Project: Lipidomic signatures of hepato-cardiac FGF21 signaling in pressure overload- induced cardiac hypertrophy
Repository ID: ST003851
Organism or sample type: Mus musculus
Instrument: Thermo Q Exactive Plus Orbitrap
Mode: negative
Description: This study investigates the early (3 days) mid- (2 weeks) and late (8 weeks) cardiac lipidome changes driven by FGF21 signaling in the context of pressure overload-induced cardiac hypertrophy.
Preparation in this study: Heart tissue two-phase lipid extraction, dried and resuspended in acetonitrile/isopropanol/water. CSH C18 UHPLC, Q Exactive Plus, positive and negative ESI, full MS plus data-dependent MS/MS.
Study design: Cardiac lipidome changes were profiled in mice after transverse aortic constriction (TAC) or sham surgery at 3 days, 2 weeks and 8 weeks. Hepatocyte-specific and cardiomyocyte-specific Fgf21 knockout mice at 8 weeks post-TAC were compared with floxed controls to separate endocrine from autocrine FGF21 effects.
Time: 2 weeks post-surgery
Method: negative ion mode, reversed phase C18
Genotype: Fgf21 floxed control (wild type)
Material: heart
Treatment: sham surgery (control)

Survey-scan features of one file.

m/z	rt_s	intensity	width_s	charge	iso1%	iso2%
229.0089	360	1.3e5	56	-	-	-
186.9978	360	1.1e5	33	-	-	-
358.9957	360	8.3e4	32	-	-	-
843.5519	360	7.6e4	8	-	-	-
174.9978	360	6.4e4	22	-	-	-
885.5512	361	2.7e5	10	1	56	-
796.5147	361	1.8e5	8	1	54	-
340.8601	361	1.6e5	11	-	-	-
368.9997	361	9.8e4	35	-	-	-
551.0335	361	8.6e4	93	-	-	-
171.0063	361	8.5e4	29	-	-	-
276.9916	361	8.2e4	54	-	-	-
597.0188	361	7.5e4	19	-	-	-
629.0618	361	6.5e4	21	-	-	-
750.4995	362	1.4e5	8	-	-	-
816.5339	362	1.1e5	7	-	-	-
836.5242	362	8.7e4	10	1	51	-
224.9951	362	6.9e4	103	-	-	-
337.0299	362	1.2e5	53	-	-	-
212.9972	362	1.1e5	11	-	-	-
547.0217	362	8.7e4	43	-	-	-
389.0061	362	8.1e4	58	-	-	-
268.9857	362	7.4e4	55	-	-	-
585.0192	362	6.5e4	31	-	-	-
808.5148	363	1.7e5	15	-	-	-
220.8868	363	1.1e5	6	-	-	-
773.5251	363	1.0e5	11	-	-	-
222.8839	363	9.9e4	7	-	-	-
417.0174	363	8.8e4	23	-	-	-
162.9976	364	1.0e5	110	-	-	-
230.9882	364	1.0e5	9	-	-	-
320.9983	364	7.8e4	26	-	-	-
240.9904	364	7.6e4	111	-	-	-
266.9900	364	6.9e4	20	-	-	-
397.0114	364	6.8e4	16	-	-	-
449.0238	364	6.7e4	25	-	-	-
897.5513	365	1.4e5	7	1	40	-
809.5185	365	9.6e4	12	-	-	-
888.5777	365	8.2e4	11	1	52	-
720.4990	366	7.5e4	13	-	-	-
445.0122	366	7.0e4	57	-	-	-
435.0079	366	6.7e4	14	-	-	-
619.0418	366	6.6e4	6	-	-	-
451.0392	366	9.2e4	34	-	-	-
832.5513	367	2.1e5	9	1	49	-
245.0041	367	8.8e4	5	-	-	-
401.0426	367	8.2e4	34	-	-	-
224.9980	367	7.6e4	42	-	-	-
379.0211	367	6.6e4	13	-	-	-
307.0023	368	8.9e4	54	-	-	-
449.0071	368	7.1e4	17	-	-	-
287.9040	368	7.1e4	8	-	-	-
583.0399	368	6.5e4	19	-	-	-
912.4407	369	1.4e5	8	-	-	-
910.4404	369	9.1e4	5	-	-	-
435.0277	369	7.1e4	20	-	-	-
633.0376	369	7.0e4	25	-	-	-
926.5934	370	1.9e5	12	1	51	-
784.5511	370	1.3e5	9	-	-	-
961.4542	370	1.3e5	8	1	55	-
383.0155	370	1.2e5	31	-	-	-
199.8502	370	8.9e4	11	-	-	-
303.0075	370	7.7e4	37	-	-	-
830.4972	370	6.5e4	7	-	-	-
351.0091	371	1.4e5	114	-	-	-
215.8454	371	1.3e5	10	-	-	-
834.5301	371	7.9e4	8	-	-	-
277.0107	371	7.4e4	49	-	-	-
679.0597	371	7.2e4	18	-	-	-
491.3420	372	1.6e5	6	-	-	-
341.0044	372	1.4e5	31	-	-	-
208.9836	372	7.1e4	12	-	-	-
218.9880	372	1.3e5	25	-	-	-
539.0351	372	6.7e4	16	-	-	-
537.3296	373	1.5e5	5	-	-	-
301.9559	373	1.1e5	10	-	-	-
315.0078	373	8.9e4	26	-	-	-
228.9923	373	7.1e4	4	-	-	-
661.0317	373	6.8e4	41	-	-	-
549.0376	373	6.6e4	12	-	-	-
332.8273	374	1.2e5	11	-	-	-
653.0454	374	7.0e4	7	-	-	-
503.0160	374	6.7e4	18	-	-	-
198.8636	375	2.2e5	4	-	-	-
259.9011	375	1.6e5	4	-	-	-
314.8610	375	1.0e5	11	-	-	-
230.9882	375	9.9e4	13	-	-	-
202.8564	375	9.6e4	7	-	-	-
629.0255	375	8.0e4	12	-	-	-
527.0153	375	6.4e4	31	-	-	-
341.8579	375	2.5e5	26	-	-	-
187.9772	375	2.1e5	12	-	-	-
161.9124	375	1.5e5	4	-	-	-
343.8534	375	1.3e5	17	-	-	-
317.0071	375	6.8e4	8	-	-	-
445.0322	375	6.7e4	11	-	-	-
820.5510	376	2.6e5	8	1	58	-
340.8601	376	1.5e5	8	-	-	-
233.0039	376	1.5e5	128	-	-	-
866.5929	376	1.5e5	6	-	-	-
297.1628	376	1.2e5	9	-	-	-
349.0136	376	1.2e5	9	-	-	-
545.0257	376	8.0e4	97	-	-	-
846.5300	378	3.2e5	6	-	-	-
325.1849	378	2.9e5	6	-	-	-
902.5932	378	2.6e5	8	1	71	-
787.5398	378	2.5e5	5	-	-	-
729.4719	378	2.5e5	5	-	-	-
839.5649	378	2.5e5	17	-	-	-
311.1692	378	2.4e5	5	-	-	-
530.2710	378	2.4e5	5	-	-	-
820.5147	378	2.3e5	5	1	46	-
200.9972	378	1.7e5	30	-	-	-
795.5187	378	1.7e5	5	-	-	-
339.2006	378	1.5e5	6	-	-	-
176.9970	378	1.5e5	10	-	-	-
473.2831	378	1.5e5	14	-	-	-
485.0249	378	9.9e4	60	-	-	-
529.2379	378	8.6e4	6	-	-	-
239.0143	378	7.8e4	52	-	-	-
712.4932	379	3.3e5	12	-	-	-
531.2380	379	2.5e5	5	-	-	-
178.9766	379	2.4e5	7	-	-	-
766.5403	379	2.3e5	5	1	59	-
760.4923	379	2.2e5	8	-	-	-
778.5391	379	2.1e5	5	-	-	-
241.0102	379	2.1e5	42	-	-	-
192.9279	379	2.1e5	12	-	-	-
846.5659	379	1.5e5	5	-	-	-
512.2814	379	1.3e5	5	-	-	-
154.9729	379	1.3e5	8	-	-	-
528.2388	379	1.2e5	5	-	-	-
173.0443	379	1.1e5	5	-	-	-
154.9913	379	1.1e5	20	-	-	-
530.2396	379	1.1e5	6	-	-	-
885.5505	379	1.0e5	5	-	-	-
221.0240	379	1.0e5	6	-	-	-
257.0051	379	9.9e4	64	-	-	-
569.0244	379	8.3e4	61	-	-	-
573.0200	379	8.2e4	9	-	-	-
918.5477	380	2.8e5	10	-	-	-
867.5514	380	2.6e5	14	1	56	-
194.9233	380	9.0e4	9	-	-	-
156.8935	381	1.4e5	15	-	-	-
319.0027	381	1.3e5	13	-	-	-
333.0186	381	1.1e5	89	-	-	-
202.9388	381	1.1e5	12	-	-	-
185.0021	381	8.2e4	39	-	-	-
162.8921	382	2.3e5	24	-	-	-
397.0310	382	1.6e5	9	-	-	-
201.9399	382	1.2e5	15	-	-	-
950.4855	382	1.2e5	4	-	-	-
246.9998	382	1.2e5	38	-	-	-
529.0308	382	9.7e4	61	-	-	-
289.0118	382	9.2e4	25	-	-	-
204.9395	383	2.3e5	6	-	-	-
159.8926	383	1.8e5	22	-	-	-
209.0035	383	1.4e5	10	-	-	-
864.5775	383	1.2e5	7	-	-	-
904.5127	383	1.7e5	8	-	-	-
245.0042	383	1.2e5	16	-	-	-
834.5674	384	2.6e5	7	-	-	-
792.5273	384	1.2e5	6	-	-	-
687.5338	385	2.2e5	14	-	-	-
808.5513	385	1.9e5	3	1	78	-
849.7532	385	1.8e5	4	-	-	-
713.4963	385	1.6e5	10	-	-	-
164.8942	385	1.3e5	17	-	-	-
212.5176	385	9.1e4	9	-	-	-
202.9927	387	1.4e5	6	-	-	-
851.3735	387	1.3e5	4	-	-	-
433.0111	387	8.4e4	5	-	-	-
212.9969	387	7.5e4	4	-	-	-
561.0368	388	1.3e5	4	-	-	-
799.5343	388	1.2e5	6	-	-	-
999.4915	389	3.1e5	23	-	-	-
808.5514	389	1.9e5	4	-	-	-
800.5240	389	1.5e5	9	-	-	-
838.4350	389	1.2e5	4	-	-	-
799.5497	389	1.2e5	6	-	-	-
998.4914	389	2.0e5	22	-	-	-
365.0251	389	1.0e5	13	-	-	-
849.7512	389	7.6e4	5	-	-	-
732.4980	390	2.2e5	7	-	-	-
798.5297	390	1.9e5	9	-	-	-
160.9726	390	1.1e5	27	-	-	-
397.0311	390	8.3e4	12	-	-	-
1000.4925	391	2.4e5	21	1	37	-
918.4447	391	1.8e5	13	-	-	-
273.0169	391	1.2e5	12	-	-	-
479.0339	391	1.0e5	11	-	-	-
379.0210	391	9.6e4	5	-	-	-
257.0052	391	9.4e4	18	-	-	-
199.0015	391	9.1e4	15	-	-	-
421.0127	391	8.7e4	8	-	-	-
451.0027	391	8.1e4	7	-	-	-
393.0199	391	7.9e4	7	-	-	-
332.9987	391	7.8e4	12	-	-	-
212.9970	391	7.8e4	3	-	-	-
269.0055	391	7.5e4	23	-	-	-
533.0426	391	7.2e4	23	-	-	-
220.9837	391	7.2e4	23	-	-	-
252.9905	391	6.7e4	18	-	-	-
427.0022	391	6.7e4	10	-	-	-
874.5612	391	1.8e5	22	-	-	-
197.0022	391	1.1e5	15	-	-	-
162.9975	391	1.0e5	17	-	-	-
419.0332	391	9.4e4	12	-	-	-
515.0153	391	9.0e4	24	-	-	-
178.9947	391	8.5e4	5	-	-	-
303.0075	391	8.5e4	7	-	-	-
675.0281	391	7.6e4	5	-	-	-
261.0157	391	7.2e4	7	-	-	-
387.0271	392	1.4e5	7	-	-	-
246.9999	392	1.2e5	27	-	-	-
305.0232	392	1.1e5	17	-	-	-
469.0300	392	1.0e5	23	-	-	-
351.0456	392	8.7e4	9	-	-	-
435.0080	392	6.8e4	15	-	-	-
217.0087	392	6.7e4	11	-	-	-
269.0218	392	6.4e4	5	-	-	-
661.0317	392	6.4e4	8	-	-	-
920.4455	393	3.0e5	7	1	32	-
716.5036	393	1.2e5	9	-	-	-
209.0035	393	1.2e5	17	-	-	-
569.0243	393	9.7e4	19	-	-	-
539.0351	393	9.2e4	15	-	-	-
221.0036	393	9.0e4	7	-	-	-
495.0089	393	7.0e4	8	-	-	-
705.0575	393	6.5e4	6	-	-	-
778.5396	394	1.3e5	7	-	-	-
180.9724	394	1.1e5	6	-	-	-
487.0210	394	9.7e4	22	-	-	-
409.0311	394	9.1e4	16	-	-	-
331.0028	394	8.6e4	9	-	-	-
583.0401	394	8.5e4	11	-	-	-
369.0364	394	8.2e4	22	-	-	-
230.9880	394	7.7e4	4	-	-	-
657.0563	394	7.0e4	24	-	-	-
525.0192	394	6.9e4	20	-	-	-
603.0289	394	6.8e4	8	-	-	-
822.5673	394	2.3e5	13	1	55	-
192.9279	394	1.5e5	12	-	-	-
173.9250	394	1.4e5	8	-	-	-
176.9969	394	1.0e5	17	-	-	-
403.0217	394	9.5e4	9	-	-	-
368.9998	394	9.0e4	9	-	-	-
223.0193	394	9.0e4	9	-	-	-
183.0064	394	8.6e4	12	-	-	-
187.9772	394	8.5e4	8	-	-	-
187.0965	394	7.9e4	21	-	-	-
178.9767	394	7.5e4	10	-	-	-
194.9234	394	7.5e4	10	-	-	-
577.0121	394	7.3e4	4	-	-	-
481.0302	394	7.0e4	12	-	-	-
353.0049	394	6.9e4	23	-	-	-
284.9970	394	6.6e4	17	-	-	-
283.0013	395	1.5e5	18	-	-	-
447.0278	395	1.0e5	22	-	-	-
342.8556	395	1.0e5	14	-	-	-
401.0060	395	9.7e4	8	-	-	-
198.9409	395	8.4e4	10	-	-	-
356.9999	395	8.3e4	21	-	-	-
395.0156	395	7.8e4	4	-	-	-
340.8600	395	7.5e4	6	-	-	-
527.0152	395	7.5e4	7	-	-	-
187.1060	395	7.5e4	19	-	-	-
298.9963	395	7.4e4	19	-	-	-
238.9946	395	7.3e4	22	-	-	-
427.0212	395	7.3e4	21	-	-	-
158.8918	395	7.1e4	10	-	-	-
313.0122	395	6.9e4	19	-	-	-
459.0277	395	6.6e4	12	-	-	-
503.0160	395	6.5e4	5	-	-	-
190.8873	395	6.5e4	9	-	-	-
455.0145	395	1.0e5	25	-	-	-
497.0247	395	9.8e4	21	-	-	-
276.9919	395	8.5e4	23	-	-	-
205.0086	395	8.3e4	22	-	-	-
341.8579	395	8.0e4	6	-	-	-
543.0280	395	7.6e4	6	-	-	-
575.0531	395	7.6e4	12	-	-	-
307.0023	395	7.1e4	20	-	-	-
429.0181	395	6.8e4	14	-	-	-
236.9953	395	6.8e4	5	-	-	-
274.9959	395	6.8e4	6	-	-	-
990.5545	396	1.5e5	10	-	-	-
816.5390	396	1.1e5	5	-	-	-
944.5641	396	9.4e4	12	-	-	-
812.5248	396	9.3e4	9	-	-	-
519.0272	396	8.8e4	18	-	-	-
194.9877	396	8.6e4	23	-	-	-
192.9884	396	8.5e4	26	-	-	-
451.0393	396	7.6e4	20	-	-	-
171.0188	396	6.5e4	10	-	-	-
866.5481	397	1.1e5	9	-	-	-
838.5611	397	9.7e4	9	-	-	-
207.0042	397	8.2e4	11	-	-	-
597.0555	397	8.0e4	10	-	-	-
204.9886	397	7.7e4	20	-	-	-
541.0309	397	7.5e4	18	-	-	-
800.5452	397	7.2e4	9	-	-	-
385.0114	397	6.6e4	7	-	-	-
1025.5071	397	2.4e5	10	1	66	-
226.9942	397	1.2e5	22	-	-	-
339.0088	397	1.1e5	18	-	-	-
186.9978	397	9.3e4	25	-	-	-
607.0593	397	6.9e4	10	-	-	-
287.0126	397	6.8e4	12	-	-	-
373.0113	398	1.5e5	12	-	-	-
1024.5079	398	1.3e5	8	-	-	-
750.5094	398	1.2e5	12	1	47	-
230.9882	398	1.2e5	4	-	-	-
367.0204	398	9.0e4	9	-	-	-
445.0121	398	8.3e4	22	-	-	-
289.0118	398	7.2e4	19	-	-	-
760.5593	398	6.6e4	3	-	-	-
188.9970	399	1.3e5	27	-	-	-
991.5568	399	1.1e5	9	-	-	-
229.0089	399	1.1e5	25	-	-	-
262.9950	399	9.2e4	21	-	-	-
212.9101	399	8.9e4	3	-	-	-
591.0284	399	7.6e4	11	-	-	-
491.0341	399	7.5e4	13	-	-	-
180.9907	399	7.0e4	20	-	-	-
535.0223	399	6.9e4	15	-	-	-
260.9989	399	6.5e4	18	-	-	-
816.5554	399	1.5e5	10	1	76	-
383.0156	399	1.0e5	16	-	-	-
212.9972	399	9.8e4	4	-	-	-
511.0401	399	9.2e4	24	-	-	-
599.0351	399	6.7e4	15	-	-	-
358.9955	399	6.5e4	8	-	-	-
208.9835	399	6.5e4	18	-	-	-
711.0491	399	6.4e4	5	-	-	-
823.5335	400	1.2e5	8	-	-	-
547.0217	400	8.7e4	24	-	-	-
836.5800	400	8.6e4	12	-	-	-
517.0310	400	8.1e4	20	-	-	-
431.0331	400	7.5e4	7	-	-	-
363.0296	400	9.7e4	7	-	-	-
411.0100	400	9.3e4	11	-	-	-
267.0063	400	8.3e4	24	-	-	-
195.0065	400	7.8e4	22	-	-	-
301.0118	400	7.6e4	12	-	-	-
637.0328	400	7.4e4	10	-	-	-
601.0514	400	6.9e4	11	-	-	-
224.9951	400	6.8e4	20	-	-	-
591.0476	400	6.5e4	10	-	-	-
838.5412	401	2.7e5	12	1	28	-
429.0370	401	9.2e4	15	-	-	-
249.0190	401	7.7e4	5	-	-	-
673.0514	401	7.6e4	16	-	-	-
559.0217	401	7.5e4	19	-	-	-
255.0261	401	7.2e4	13	-	-	-
479.0163	401	7.0e4	6	-	-	-
154.9913	402	7.6e4	20	-	-	-
745.0524	402	7.3e4	5	-	-	-
873.5508	402	1.1e5	8	-	-	-
399.0102	402	1.0e5	20	-	-	-
212.9969	402	8.8e4	5	-	-	-
659.5146	402	7.2e4	7	-	-	-
459.0478	402	7.0e4	13	-	-	-
427.0415	402	6.4e4	5	-	-	-
325.1848	403	1.7e5	27	-	-	-
844.5506	403	1.4e5	12	1	67	-
187.9408	403	1.3e5	14	-	-	-
856.5121	403	1.1e5	9	1	69	-
513.0192	403	9.5e4	18	-	-	-
904.4445	403	9.4e4	8	-	-	-
930.4604	403	9.1e4	10	-	-	-
461.0070	403	8.8e4	11	-	-	-
477.0184	403	7.6e4	18	-	-	-
837.5842	403	7.0e4	6	-	-	-
483.0456	403	6.9e4	11	-	-	-
533.0258	403	6.4e4	11	-	-	-
772.5303	404	1.9e5	8	1	65	-
437.0234	404	9.7e4	23	-	-	-
285.0006	404	9.1e4	13	-	-	-
609.0385	404	9.1e4	22	-	-	-
477.0381	404	8.4e4	19	-	-	-
399.0270	404	8.1e4	16	-	-	-
297.1627	405	9.1e4	10	-	-	-
201.8581	405	8.5e4	13	-	-	-
409.0138	405	7.1e4	8	-	-	-
655.0412	405	6.9e4	9	-	-	-
363.0094	405	6.8e4	9	-	-	-
231.9312	405	2.4e5	17	-	-	-
218.9880	405	1.4e5	27	-	-	-
859.4442	405	1.4e5	7	-	-	-
992.4614	405	1.1e5	7	1	85	-
170.9899	405	8.5e4	11	-	-	-
173.0021	405	7.0e4	16	-	-	-
385.0115	405	6.5e4	11	-	-	-
200.1184	406	1.2e5	20	-	-	-
932.4618	406	1.1e5	9	-	-	-
473.2829	406	1.1e5	22	-	-	-
212.9974	406	9.9e4	10	-	-	-
814.5406	406	9.6e4	10	-	-	-
293.1763	406	9.4e4	22	-	-	-
